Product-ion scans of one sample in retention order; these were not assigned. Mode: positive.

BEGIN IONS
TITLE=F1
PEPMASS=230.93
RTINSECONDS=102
110.98 417
124.97 400
126.85 364
134.02 388
158.93 382
165.92 400
173.93 999
174.43 411
178.93 694
182.91 664
191.45 458
191.95 629
192.98 423
200.94 605
209.92 394
212.93 529
212.97 382
230.94 717
END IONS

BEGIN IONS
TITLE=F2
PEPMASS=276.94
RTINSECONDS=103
116.93 375
134.94 724
152.95 614
180.94 999
185.93 239
198.96 260
203.92 260
212.93 253
222.93 271
225.41 260
230.93 328
232.93 239
233.92 243
239.94 425
244.44 235
250.94 296
252.93 246
260.88 375
END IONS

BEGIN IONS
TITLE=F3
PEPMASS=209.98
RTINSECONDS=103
88.95 278
97.96 485
106.96 855
115.97 651
116.47 246
122.95 584
124.97 426
125.93 267
132.91 327
133.98 999
140.96 373
142.99 813
148.97 246
154.69 253
158.97 799
166.94 278
174.99 327
184.95 267
END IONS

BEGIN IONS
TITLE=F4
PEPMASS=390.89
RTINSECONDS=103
149.02 457
233.90 378
274.35 390
279.90 384
281.42 439
289.86 390
291.90 372
293.90 396
294.90 500
295.87 432
296.84 420
312.92 999
322.89 390
326.38 390
329.39 481
329.90 378
335.87 463
336.88 566
END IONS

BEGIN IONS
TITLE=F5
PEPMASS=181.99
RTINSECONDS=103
51.93 466
97.96 473
97.97 841
108.95 518
112.96 443
122.95 886
124.97 548
128.96 443
130.97 548
133.98 999
134.94 443
142.98 834
148.96 443
150.92 481
154.95 466
158.97 841
163.96 443
176.98 571
END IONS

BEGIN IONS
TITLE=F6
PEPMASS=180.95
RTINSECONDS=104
101.95 356
116.93 999
120.98 368
122.95 270
131.45 390
132.95 304
134.94 362
137.90 299
138.97 321
140.03 299
142.97 281
148.08 310
152.95 281
153.95 293
158.97 270
168.97 287
169.89 327
176.98 390
END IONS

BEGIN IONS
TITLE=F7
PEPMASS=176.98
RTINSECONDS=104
101.95 378
103.97 222
116.93 360
117.94 240
120.95 374
122.95 919
123.95 370
124.97 233
139.95 298
140.96 999
141.96 236
150.96 225
152.95 396
156.96 559
158.97 538
160.92 229
174.97 538
176.98 639
END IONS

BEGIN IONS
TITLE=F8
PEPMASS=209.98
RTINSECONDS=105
88.95 276
97.96 265
106.96 417
110.01 245
116.93 427
119.94 245
120.95 238
124.97 586
133.98 999
140.96 472
142.98 434
143.49 272
145.96 344
150.96 245
156.96 262
158.97 603
172.96 400
176.98 258
END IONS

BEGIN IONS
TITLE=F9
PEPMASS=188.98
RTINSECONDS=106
105.07 311
112.95 429
116.93 370
122.95 999
124.94 281
134.08 407
134.94 407
136.94 414
138.96 266
140.97 200
141.39 170
145.01 155
152.95 414
156.98 548
158.97 533
159.98 340
160.97 437
168.93 296
END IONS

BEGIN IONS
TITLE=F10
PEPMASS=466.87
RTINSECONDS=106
269.05 661
274.90 936
284.87 519
310.32 519
330.22 590
330.39 535
331.89 496
338.19 543
348.88 566
350.89 928
351.89 771
370.89 802
371.82 543
375.83 621
378.54 519
388.89 999
401.85 739
417.98 496
END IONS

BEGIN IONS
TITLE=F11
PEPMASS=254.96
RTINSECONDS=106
138.96 268
147.97 253
158.93 288
168.96 253
177.39 272
183.91 649
198.92 459
203.45 257
212.91 268
216.94 486
218.94 404
219.93 249
234.95 937
236.95 999
239.94 680
252.95 257
253.14 315
254.96 463
END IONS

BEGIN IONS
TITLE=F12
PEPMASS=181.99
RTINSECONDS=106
89.46 265
97.96 261
100.93 201
100.95 212
101.95 204
106.97 575
111.97 197
115.97 208
116.93 503
124.97 235
128.94 208
133.98 999
134.94 379
138.95 431
142.99 700
145.95 242
156.97 250
158.97 254
END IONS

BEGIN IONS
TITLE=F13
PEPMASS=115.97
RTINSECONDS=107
65.87 98
97.96 720
98.00 999
110.98 934
END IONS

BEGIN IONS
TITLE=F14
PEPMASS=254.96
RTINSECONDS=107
142.42 203
164.98 198
183.92 293
184.92 219
190.42 171
195.91 461
200.93 459
212.98 261
213.92 443
216.93 261
218.94 567
222.42 335
231.44 206
232.93 182
234.94 999
235.94 206
236.95 438
254.96 235
END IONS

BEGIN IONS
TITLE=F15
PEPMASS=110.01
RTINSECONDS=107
97.99 999
END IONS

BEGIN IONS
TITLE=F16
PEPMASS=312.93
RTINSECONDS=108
158.93 629
193.87 518
196.93 474
209.88 592
243.98 548
246.90 562
258.90 703
259.90 488
260.90 710
263.91 947
269.92 733
276.91 843
287.39 533
291.90 659
292.90 511
295.92 999
296.91 511
312.93 562
END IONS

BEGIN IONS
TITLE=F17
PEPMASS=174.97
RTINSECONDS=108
88.95 152
89.96 148
97.96 131
101.95 127
106.96 137
107.46 127
118.93 119
120.95 148
122.95 396
133.98 142
138.95 999
140.96 671
152.95 123
156.96 558
158.97 322
163.98 125
173.47 129
174.97 667
END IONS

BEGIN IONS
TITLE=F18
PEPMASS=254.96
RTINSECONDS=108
97.00 382
166.11 471
166.44 377
183.91 518
185.40 371
185.93 565
212.91 382
213.94 419
217.93 398
218.94 586
222.93 377
230.93 445
232.93 392
234.95 999
236.95 565
239.94 398
240.94 450
254.95 486
END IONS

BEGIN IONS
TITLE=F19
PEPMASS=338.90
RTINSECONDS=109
204.91 517
214.11 449
276.87 469
276.91 557
278.90 550
281.89 449
284.87 822
291.40 442
294.90 544
297.40 462
297.90 469
300.91 503
301.88 503
305.86 605
307.90 503
309.89 442
320.90 584
338.92 999
END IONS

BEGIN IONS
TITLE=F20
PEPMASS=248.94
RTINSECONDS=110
112.99 612
121.03 513
146.99 504
157.05 720
162.94 756
164.93 522
172.91 648
172.97 693
178.90 558
179.00 648
180.95 999
182.94 972
210.98 612
212.98 495
213.46 639
214.93 531
221.93 657
230.93 765
END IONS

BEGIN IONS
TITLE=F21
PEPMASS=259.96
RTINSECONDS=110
113.96 308
115.97 293
133.98 479
134.98 301
142.99 394
163.97 290
194.91 564
198.92 323
200.93 409
200.95 453
201.93 305
210.46 334
218.93 382
234.94 397
236.95 999
238.96 297
248.94 301
254.96 297
END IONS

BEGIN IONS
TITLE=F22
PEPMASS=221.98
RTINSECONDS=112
97.99 299
101.95 345
116.93 583
118.98 345
125.98 320
134.94 441
135.94 375
137.50 284
152.95 999
170.96 289
171.47 304
171.97 330
172.97 350
175.45 294
176.98 309
180.95 314
204.94 325
212.92 309
END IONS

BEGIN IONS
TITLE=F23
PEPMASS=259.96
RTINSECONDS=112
89.95 272
106.96 276
124.98 426
125.94 293
142.98 297
162.93 263
181.41 326
196.94 284
198.96 305
200.92 418
200.95 305
206.43 318
213.42 318
218.94 819
228.93 313
234.95 435
236.95 999
244.94 364
END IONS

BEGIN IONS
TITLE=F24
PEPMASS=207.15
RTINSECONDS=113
104.96 475
120.02 524
120.95 741
122.95 443
132.00 443
133.98 467
134.94 403
138.93 435
140.96 508
142.44 459
146.91 435
150.91 999
158.97 919
164.98 459
168.97 467
176.98 459
183.95 556
195.00 500
END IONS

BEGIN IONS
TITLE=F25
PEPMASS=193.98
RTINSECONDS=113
116.93 435
117.93 374
118.57 351
134.94 991
139.98 366
140.91 412
140.96 999
149.11 420
152.95 762
156.98 473
158.97 473
163.96 473
168.93 374
168.98 541
172.92 435
174.97 465
176.98 359
177.00 488
END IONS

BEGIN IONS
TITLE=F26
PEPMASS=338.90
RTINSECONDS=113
212.00 454
241.54 381
263.40 454
267.38 424
269.91 394
270.93 490
276.90 375
278.91 460
279.22 418
290.90 690
291.40 400
298.88 406
299.90 672
300.90 999
310.91 599
312.88 527
320.90 478
331.40 448
END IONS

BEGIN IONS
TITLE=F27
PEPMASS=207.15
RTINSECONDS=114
115.92 305
122.10 285
122.95 492
124.97 335
136.00 404
140.96 999
150.95 280
156.97 290
158.97 635
165.00 315
166.48 295
176.91 389
176.98 448
178.93 325
182.91 290
182.94 340
192.97 325
201.45 330
END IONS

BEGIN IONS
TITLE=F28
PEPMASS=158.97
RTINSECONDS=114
88.96 381
97.96 555
99.46 451
115.97 430
116.93 777
120.94 354
124.98 611
133.98 624
134.94 999
134.98 527
135.95 451
138.95 361
140.96 375
142.98 465
143.99 381
148.02 347
148.95 361
152.95 423
END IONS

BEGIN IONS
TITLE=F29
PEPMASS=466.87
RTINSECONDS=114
291.39 520
292.91 695
301.91 466
329.88 493
332.39 513
334.86 621
343.83 452
350.88 783
351.88 560
352.87 945
354.87 486
364.34 567
368.89 925
370.89 999
372.88 554
386.88 479
391.84 479
416.87 459
END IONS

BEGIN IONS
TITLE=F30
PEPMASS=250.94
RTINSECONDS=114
124.96 223
135.00 230
162.94 357
167.91 220
168.12 240
170.92 316
182.90 230
182.94 223
182.98 244
186.93 240
191.95 268
192.94 230
194.92 422
200.94 258
209.95 281
216.93 628
225.12 227
234.94 999
END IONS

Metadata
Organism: Homo sapiens
Instrument: maXis
Preparation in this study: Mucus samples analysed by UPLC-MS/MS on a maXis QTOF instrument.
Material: sinus mucus
Dataset: CF sinusitis samples
Tags: cystic fibrosis, sinusitis, sputum
